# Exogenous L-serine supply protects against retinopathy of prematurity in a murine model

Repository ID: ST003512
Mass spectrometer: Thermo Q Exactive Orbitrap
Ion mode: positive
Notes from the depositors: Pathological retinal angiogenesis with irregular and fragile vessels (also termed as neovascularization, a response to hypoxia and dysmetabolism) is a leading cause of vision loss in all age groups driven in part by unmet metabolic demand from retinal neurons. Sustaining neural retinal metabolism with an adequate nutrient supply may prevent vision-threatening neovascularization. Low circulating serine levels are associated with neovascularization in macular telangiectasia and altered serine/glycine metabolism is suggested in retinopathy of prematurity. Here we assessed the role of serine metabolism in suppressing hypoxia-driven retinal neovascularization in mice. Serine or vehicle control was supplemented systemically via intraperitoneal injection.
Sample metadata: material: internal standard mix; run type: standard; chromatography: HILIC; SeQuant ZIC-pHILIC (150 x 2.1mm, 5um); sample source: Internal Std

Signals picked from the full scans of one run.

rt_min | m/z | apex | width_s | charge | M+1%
16.67 | 437.9226 | 9.3e3 | 26 | - | -
16.67 | 78.3567 | 6.8e3 | 38 | - | -
16.67 | 347.1438 | 6.6e3 | 31 | - | -
16.69 | 279.9137 | 3.5e4 | 27 | - | -
16.69 | 258.0064 | 2.0e4 | 12 | - | -
16.69 | 285.9630 | 1.5e4 | 20 | - | -
16.69 | 74.1087 | 9.1e3 | 11 | - | -
16.72 | 172.0418 | 1.1e4 | 421 | - | -
16.72 | 115.0866 | 9.6e3 | 71 | - | -
16.72 | 286.1126 | 9.2e3 | 49 | - | -
16.72 | 125.0758 | 9.0e3 | 40 | - | -
16.74 | 340.8644 | 4.7e4 | 30 | - | -
16.74 | 319.8786 | 3.8e4 | 27 | - | -
16.74 | 264.8915 | 1.2e4 | 33 | - | -
16.74 | 337.8891 | 8.2e3 | 30 | - | -
16.74 | 160.1439 | 7.5e3 | 23 | - | -
16.74 | 562.7242 | 7.3e3 | 17 | - | -
16.74 | 568.7319 | 6.9e3 | 18 | - | -
16.74 | 442.8780 | 6.7e3 | 22 | - | -
16.74 | 200.1273 | 6.4e3 | 37 | - | -
16.76 | 174.9719 | 4.2e4 | 317 | - | -
16.76 | 360.9049 | 3.9e4 | 27 | - | -
16.76 | 131.1176 | 1.4e4 | 29 | - | -
16.76 | 276.1068 | 7.1e3 | 88 | - | -
16.76 | 292.1200 | 7.1e3 | 40 | - | -
16.76 | 156.1014 | 7.0e3 | 154 | - | -
16.76 | 159.0467 | 6.3e3 | 34 | - | -
16.76 | 258.9747 | 6.2e3 | 29 | - | -
16.76 | 364.9006 | 6.1e3 | 29 | - | -
16.78 | 210.1957 | 7.6e3 | 49 | - | -
16.78 | 184.0598 | 7.0e3 | 95 | - | -
16.78 | 111.0805 | 6.6e3 | 15 | - | -
16.80 | 546.7496 | 1.9e4 | 23 | - | -
16.80 | 362.8461 | 1.7e4 | 35 | - | -
16.80 | 325.8955 | 1.3e4 | 33 | - | -
16.80 | 382.8870 | 8.1e3 | 30 | - | -
16.80 | 83.0496 | 7.6e3 | 91 | - | -
16.80 | 356.8382 | 7.1e3 | 27 | - | -
16.80 | 179.9772 | 6.8e3 | 29 | - | -
16.83 | 341.8603 | 2.1e4 | 37 | - | -
16.83 | 130.0497 | 1.6e4 | 38 | - | -
16.83 | 258.1092 | 8.2e3 | 27 | - | -
16.83 | 228.1447 | 7.8e3 | 12 | - | -
16.83 | 99.0807 | 7.0e3 | 63 | - | -
16.83 | 147.0759 | 6.6e3 | 34 | - | -
16.83 | 177.0572 | 6.3e3 | 33 | - | -
16.83 | 243.2058 | 6.0e3 | 37 | - | -
16.85 | 328.8328 | 7.6e3 | 54 | - | -
16.85 | 225.1953 | 6.0e3 | 16 | - | -
16.87 | 199.0081 | 5.3e4 | 448 | - | -
16.87 | 306.8509 | 4.1e4 | 52 | - | -
16.87 | 322.8248 | 1.9e4 | 53 | - | -
16.87 | 217.1539 | 1.9e4 | 55 | - | -
16.87 | 372.1493 | 1.4e4 | 35 | - | -
16.87 | 120.0654 | 8.1e3 | 41 | - | -
16.87 | 97.0651 | 7.8e3 | 234 | - | -
16.87 | 302.8410 | 7.6e3 | 22 | - | -
16.87 | 229.1426 | 6.9e3 | 63 | - | -
16.87 | 136.1117 | 6.6e3 | 55 | - | -
16.89 | 215.0154 | 2.2e4 | 32 | - | -
16.89 | 198.9873 | 2.0e4 | 300 | - | -
16.89 | 203.1383 | 8.3e3 | 82 | - | -
16.89 | 110.0601 | 6.1e3 | 39 | - | -
16.92 | 148.0599 | 3.1e4 | 42 | - | -
16.92 | 204.0430 | 8.6e3 | 80 | - | -
16.92 | 115.0753 | 7.5e3 | 133 | - | -
16.92 | 420.3176 | 7.3e3 | 66 | - | -
16.92 | 191.1100 | 6.4e3 | 111 | - | -
16.94 | 304.1232 | 1.7e4 | 27 | - | -
16.94 | 174.1595 | 1.5e4 | 84 | - | -
16.94 | 120.0807 | 9.9e3 | 67 | - | -
16.94 | 113.0539 | 6.6e3 | 100 | - | -
16.94 | 363.8423 | 6.5e3 | 15 | - | -
16.96 | 200.0730 | 6.0e3 | 12 | - | -
16.99 | 105.9535 | 4.8e4 | 10 | - | -
17.01 | 74.1084 | 1.0e4 | 41 | - | -
17.01 | 146.9484 | 7.3e3 | 10 | - | -
17.03 | 73.0765 | 2.2e4 | 5 | - | -
17.03 | 382.3149 | 1.7e4 | 7 | - | -
17.03 | 112.0757 | 7.0e3 | 100 | - | -
17.03 | 164.1357 | 6.8e3 | 339 | - | -
17.03 | 212.1637 | 6.0e3 | 106 | - | -
17.06 | 242.6410 | 1.7e4 | 18 | - | -
17.08 | 336.9138 | 3.2e4 | 17 | - | -
17.08 | 341.8694 | 1.6e4 | 15 | - | -
17.08 | 319.8874 | 1.5e4 | 12 | - | -
17.08 | 363.8511 | 6.2e3 | 7 | - | -
17.10 | 105.9536 | 4.3e4 | 5 | - | -
17.10 | 175.1435 | 6.2e3 | 52 | - | -
17.12 | 145.0132 | 2.9e4 | 18 | - | -
17.12 | 142.0859 | 7.0e3 | 30 | - | -
17.12 | 218.1491 | 6.5e3 | 26 | - | -
17.15 | 130.0608 | 6.6e3 | 128 | - | -
17.17 | 99.0919 | 8.1e3 | 136 | - | -
17.19 | 125.0901 | 6.7e3 | 136 | - | -
17.22 | 246.1551 | 9.9e3 | 132 | - | -
17.22 | 148.0963 | 6.0e3 | 63 | - | -
17.24 | 105.9535 | 4.6e4 | 11 | - | -
17.24 | 78.9847 | 6.8e3 | 43 | - | -
17.24 | 150.1120 | 6.8e3 | 15 | - | -
17.26 | 117.1022 | 2.2e4 | 230 | - | -
17.26 | 147.1123 | 1.1e4 | 222 | - | -
17.26 | 156.9612 | 9.4e3 | 282 | - | -
17.26 | 133.0968 | 7.1e3 | 33 | - | -
17.26 | 179.9772 | 6.4e3 | 28 | - | -
17.29 | 144.9499 | 3.1e4 | 14 | - | -
17.29 | 146.9473 | 1.4e4 | 52 | - | -
17.29 | 118.0318 | 7.7e3 | 44 | - | -
17.29 | 122.0079 | 7.3e3 | 109 | - | -
17.29 | 145.1331 | 6.5e3 | 23 | - | -
17.31 | 102.1279 | 5.0e4 | 118 | - | -
17.31 | 72.0449 | 6.7e3 | 57 | - | -
17.33 | 264.9537 | 7.0e3 | 19 | - | -
17.35 | 320.2420 | 8.2e3 | 445 | - | -
17.38 | 399.3456 | 7.5e3 | 26 | - | -
17.38 | 78.3565 | 6.8e3 | 39 | - | -
17.40 | 105.9535 | 4.5e4 | 11 | - | -
17.40 | 159.1123 | 7.7e3 | 14 | - | -
17.40 | 210.1957 | 6.2e3 | 25 | - | -
17.42 | 259.1894 | 6.3e3 | 100 | - | -
17.47 | 146.9483 | 1.1e4 | 15 | - | -
17.47 | 74.0856 | 8.5e3 | 8 | - | -
17.47 | 235.1684 | 6.9e3 | 78 | - | -
17.47 | 172.1689 | 6.8e3 | 279 | - | -
17.47 | 154.1333 | 6.2e3 | 42 | - | -
17.51 | 187.1434 | 6.6e3 | 19 | - | -
17.54 | 314.2677 | 6.3e3 | 26 | - | -
17.54 | 200.0077 | 6.2e3 | 69 | - | -
17.56 | 297.0212 | 3.8e4 | 244 | - | -
17.56 | 190.0501 | 1.7e4 | 241 | - | -
17.56 | 225.1952 | 6.3e3 | 29 | - | -
17.56 | 147.0548 | 6.2e3 | 70 | - | -
17.59 | 247.1077 | 5.2e4 | 101 | 1 | 13
17.59 | 105.9535 | 4.5e4 | 36 | - | -
17.59 | 225.0936 | 1.0e4 | 451 | - | -
17.59 | 156.1491 | 8.8e3 | 238 | - | -
17.59 | 78.3569 | 6.6e3 | 10 | - | -
17.59 | 285.0067 | 6.6e3 | 48 | - | -
17.59 | 184.1802 | 6.1e3 | 21 | - | -
17.61 | 145.0133 | 3.1e4 | 30 | - | -
17.61 | 147.0122 | 1.4e4 | 26 | - | -
17.61 | 74.1084 | 1.1e4 | 30 | - | -
17.61 | 221.8966 | 8.0e3 | 161 | - | -
17.61 | 304.2469 | 7.0e3 | 25 | - | -
17.61 | 252.9961 | 6.3e3 | 52 | - | -
17.61 | 227.1130 | 6.2e3 | 65 | - | -
17.70 | 359.0243 | 7.8e3 | 165 | - | -
17.75 | 145.0142 | 1.7e4 | 10 | - | -
17.75 | 74.0852 | 1.1e4 | 75 | - | -
17.75 | 154.1334 | 6.5e3 | 30 | - | -
17.77 | 240.9972 | 2.1e4 | 239 | - | -
17.79 | 212.1637 | 6.0e3 | 19 | - | -
17.82 | 145.1331 | 6.5e3 | 33 | - | -
17.82 | 78.3570 | 6.1e3 | 10 | - | -
17.84 | 318.9376 | 6.2e3 | 50 | - | -
17.86 | 240.9895 | 8.3e3 | 223 | - | -
17.88 | 217.9494 | 8.2e3 | 225 | - | -
17.88 | 200.0076 | 6.2e3 | 84 | - | -
17.91 | 164.1276 | 3.2e4 | 21 | - | -
17.93 | 144.9508 | 2.2e4 | 15 | - | -
17.93 | 134.1172 | 1.8e4 | 19 | - | -
17.93 | 276.9197 | 1.6e4 | 215 | - | -
17.93 | 146.9482 | 1.1e4 | 22 | - | -
17.93 | 74.1087 | 7.8e3 | 18 | - | -
17.95 | 285.0067 | 8.6e3 | 186 | - | -
17.98 | 198.9427 | 2.1e4 | 225 | - | -
17.98 | 74.0718 | 1.7e4 | 39 | - | -
18.00 | 74.1083 | 1.1e4 | 36 | - | -
18.00 | 161.0955 | 7.9e3 | 118 | - | -
18.00 | 218.1491 | 6.0e3 | 17 | - | -
18.02 | 255.0965 | 1.4e4 | 19 | - | -
18.05 | 396.9147 | 1.2e4 | 200 | - | -
18.05 | 222.0241 | 6.1e3 | 54 | - | -
18.07 | 298.9016 | 1.3e4 | 230 | - | -
18.07 | 356.2900 | 1.2e4 | 21 | - | -
18.09 | 142.9477 | 3.1e4 | 288 | - | -
18.14 | 180.0438 | 6.1e3 | 18 | - | -
18.16 | 365.1041 | 9.8e3 | 168 | - | -
18.16 | 391.9592 | 8.8e3 | 203 | - | -
18.16 | 118.0318 | 6.3e3 | 102 | - | -
18.18 | 123.0552 | 2.7e4 | 41 | - | -
18.18 | 84.6703 | 6.8e3 | 61 | - | -
18.18 | 78.3563 | 6.7e3 | 39 | - | -
18.23 | 74.0856 | 8.5e3 | 8 | - | -
18.25 | 164.9200 | 6.2e3 | 10 | - | -
18.28 | 267.1077 | 6.4e3 | 22 | - | -
18.28 | 213.0724 | 6.0e3 | 8 | - | -
18.30 | 122.0712 | 9.7e3 | 145 | - | -
18.30 | 231.0651 | 8.9e3 | 266 | - | -
18.32 | 349.0733 | 3.2e4 | 276 | - | -
18.32 | 225.0973 | 1.4e4 | 274 | - | -
18.32 | 382.8754 | 6.5e3 | 34 | - | -
18.34 | 104.0878 | 6.6e3 | 28 | - | -
18.34 | 152.1065 | 6.2e3 | 12 | - | -
18.37 | 226.0908 | 7.0e3 | 244 | - | -
18.37 | 259.1220 | 6.4e3 | 29 | - | -
18.39 | 145.0135 | 2.6e4 | 17 | - | -
18.39 | 196.9537 | 1.1e4 | 114 | - | -
18.39 | 74.1084 | 1.0e4 | 29 | - | -
18.39 | 124.1119 | 7.1e3 | 88 | - | -
